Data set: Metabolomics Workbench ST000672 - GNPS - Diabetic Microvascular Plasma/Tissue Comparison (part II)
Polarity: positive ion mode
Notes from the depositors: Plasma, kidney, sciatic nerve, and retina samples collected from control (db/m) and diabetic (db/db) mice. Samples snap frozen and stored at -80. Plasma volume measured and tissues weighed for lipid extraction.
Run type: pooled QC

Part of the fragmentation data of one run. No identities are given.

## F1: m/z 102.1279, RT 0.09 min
60.0443	999
60.0807	594
58.0649	24

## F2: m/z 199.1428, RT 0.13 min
157.9682	999
98.9719	662
157.0903	621
139.9970	400
98.9580	364
157.1286	240
180.9706	235
181.0085	212
116.9419	195
158.0043	135
115.0425	133
138.9585	133
56.9629	111
74.0947	107
144.9530	95
58.0632	86
84.0789	72
158.0219	57
140.0681	53
57.9343	51
54.9926	50
123.0767	50
97.9873	45
97.0285	44
97.0396	44
155.1459	42
87.0537	42
143.0350	40

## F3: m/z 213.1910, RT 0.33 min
88.1091	999
127.0821	104
171.1078	38
154.0758	32
196.1245	31
85.0352	30
126.0884	24
195.1421	23
84.0782	20

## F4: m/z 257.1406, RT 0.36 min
175.0327	999
196.9528	908
240.1544	901
80.9490	439
239.1471	406
215.1428	378
131.0822	360
198.8606	344
114.8942	337
164.0785	276
134.0858	271
173.1315	241
240.0872	233
59.0637	209
239.1869	203
98.9184	191
197.0805	165
197.0055	132
197.0471	132
196.9243	125
239.0550	116
215.0522	110
98.9756	103
183.0825	102
82.9473	98
163.0771	96
158.0753	94
157.0548	94

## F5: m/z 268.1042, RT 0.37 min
268.1073	999
136.0613	972
251.1829	295
207.9448	135
207.9821	128
209.1657	119
209.0825	93
195.1195	90
185.9620	73
250.1839	64
143.1557	56
194.1189	55
119.0358	55
124.1194	42
208.1353	42
251.1488	41
88.1108	40
152.1039	38
59.0507	38
226.1512	37
208.1064	36
117.0907	34
167.1511	33
123.1151	33
125.1057	31
104.9525	31
154.1209	31
147.9601	30

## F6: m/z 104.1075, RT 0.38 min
104.1042	999
60.0811	320
58.0648	228
59.0726	17

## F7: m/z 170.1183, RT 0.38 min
93.0562	999
152.0223	255
93.0720	200
154.0666	171
112.1094	146

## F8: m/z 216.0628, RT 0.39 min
216.0646	999
198.1489	213
198.9948	173
180.1447	165
181.1262	155
199.1411	151
69.0717	140
181.0854	124
199.0946	97
198.1650	97
198.0511	86
62.0641	85
153.1264	76
107.0885	63
163.0804	59
123.0821	51
163.1146	20
135.1143	18

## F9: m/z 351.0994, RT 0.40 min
351.0996	999
268.9996	456
186.9971	354
104.9946	155
334.2153	80
170.9422	42
230.9561	42
269.0258	23
112.8969	15
123.1283	10

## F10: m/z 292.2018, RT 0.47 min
292.2011	999
210.1842	185
218.1268	99
191.1136	74
125.0739	60
209.1625	58
208.1445	58
126.0522	45
125.0649	45
84.0824	37
83.0843	24
275.1865	22
275.2520	22
210.2089	19
209.1277	19
197.1180	19
119.0880	15

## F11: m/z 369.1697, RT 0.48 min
105.0698	999
249.1077	695
171.0976	576
88.1192	413
293.1657	377
102.1258	222
236.9117	169

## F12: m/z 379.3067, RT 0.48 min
379.3067	999
214.9538	351
88.1142	289
258.9661	129
154.9362	95
362.2423	94
293.2068	91
164.0211	78
258.9478	73
172.9436	70
256.9994	61
211.1297	55
296.1710	52
196.9427	41
319.0100	41
98.9708	34
362.2039	29
344.2390	28
334.2129	28
335.1592	14
119.0849	8

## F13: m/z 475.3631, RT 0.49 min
475.3651	999
376.2602	703
88.1139	105
100.1135	55
89.1170	28
302.1852	21
88.0787	15

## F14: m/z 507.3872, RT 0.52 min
132.1393	999
425.1398	779
507.3909	667
206.9972	68
105.0713	58
489.2775	42
86.0958	35

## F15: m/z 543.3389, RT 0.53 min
157.1702	999
409.1556	314
483.0775	152
543.3322	84
437.1775	75
140.1418	74
409.1879	45
485.1458	37
437.1905	35
168.1486	29
58.0690	25
129.1347	25
167.1503	22
157.1320	21

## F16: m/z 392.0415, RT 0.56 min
376.2591	999
375.2470	237
374.2534	223
150.0290	158
149.0282	147
271.9503	134
149.0173	97
375.2693	53
309.1856	48
375.2132	26
85.0262	25

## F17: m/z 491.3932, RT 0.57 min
491.3943	999
116.1446	359
409.1583	324
102.1336	51
431.1620	23
376.2597	22
60.0820	17
58.0657	17
416.2254	11

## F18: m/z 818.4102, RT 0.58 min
415.2110	999
432.2387	548
818.4130	345
387.1809	268
404.2074	171
119.0854	92
281.1372	57
135.0801	25
397.1977	24
267.1258	21

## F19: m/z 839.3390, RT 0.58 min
464.3686	999
463.3647	853
453.1669	402
425.1360	120
839.3383	81
88.1124	35

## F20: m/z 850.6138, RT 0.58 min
475.3630	999
376.2605	140
850.6183	125
790.4645	54

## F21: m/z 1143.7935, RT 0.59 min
393.2865	999
768.5380	830
376.2597	641
751.5129	291
1143.7889	249

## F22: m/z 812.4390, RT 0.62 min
398.2400	999
812.4501	220
426.1418	160
425.1325	117
437.3283	25
752.5245	25
435.3049	24
435.3347	21

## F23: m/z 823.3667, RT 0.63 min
437.1939	999
823.3640	300
409.1609	283

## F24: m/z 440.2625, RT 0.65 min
180.9801	999
423.2465	856
376.2555	524
440.2625	457
198.9877	363
311.1174	244
134.9801	242
423.2245	178
113.1331	166
198.9982	147
99.0091	103
376.2688	101
71.0906	58
101.0212	35

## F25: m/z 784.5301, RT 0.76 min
376.2603	999
370.2980	626
393.2838	507
784.5361	370
392.2543	356
767.4907	95
308.1917	75
409.2639	32
599.5043	22
767.5211	22

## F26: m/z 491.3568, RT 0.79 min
491.3594	999
392.2538	632
308.1953	182
374.2437	181
224.1391	42
100.1120	35
431.2063	19
207.1126	17
431.2298	16
59.0636	15
343.9406	14
431.1888	13
290.1935	13

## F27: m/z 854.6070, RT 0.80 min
463.3645	999
479.3521	421
854.6078	254
479.3907	40
88.1144	21

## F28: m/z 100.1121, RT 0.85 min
55.0583	999
83.0871	898
100.1143	879
53.0444	39
58.0376	27

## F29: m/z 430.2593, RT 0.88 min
430.2581	999
88.1138	613
370.1523	111
102.1349	69
413.3726	67
102.1273	64
377.3024	48
230.2548	37
415.2313	33
413.2463	33
115.0794	29
119.0877	27
115.0714	26
342.2164	15
100.1134	14

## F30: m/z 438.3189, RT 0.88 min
438.3192	999
239.1492	89
337.2149	70
421.3597	39
88.1136	36
377.3202	30
133.0851	25
421.2163	24
421.3293	24
378.0594	22
337.2009	21
319.1763	21
257.9651	18
256.9732	18
95.0909	15
341.2575	14
85.0264	14
309.2007	13
291.1921	13
57.0681	9
123.0751	8
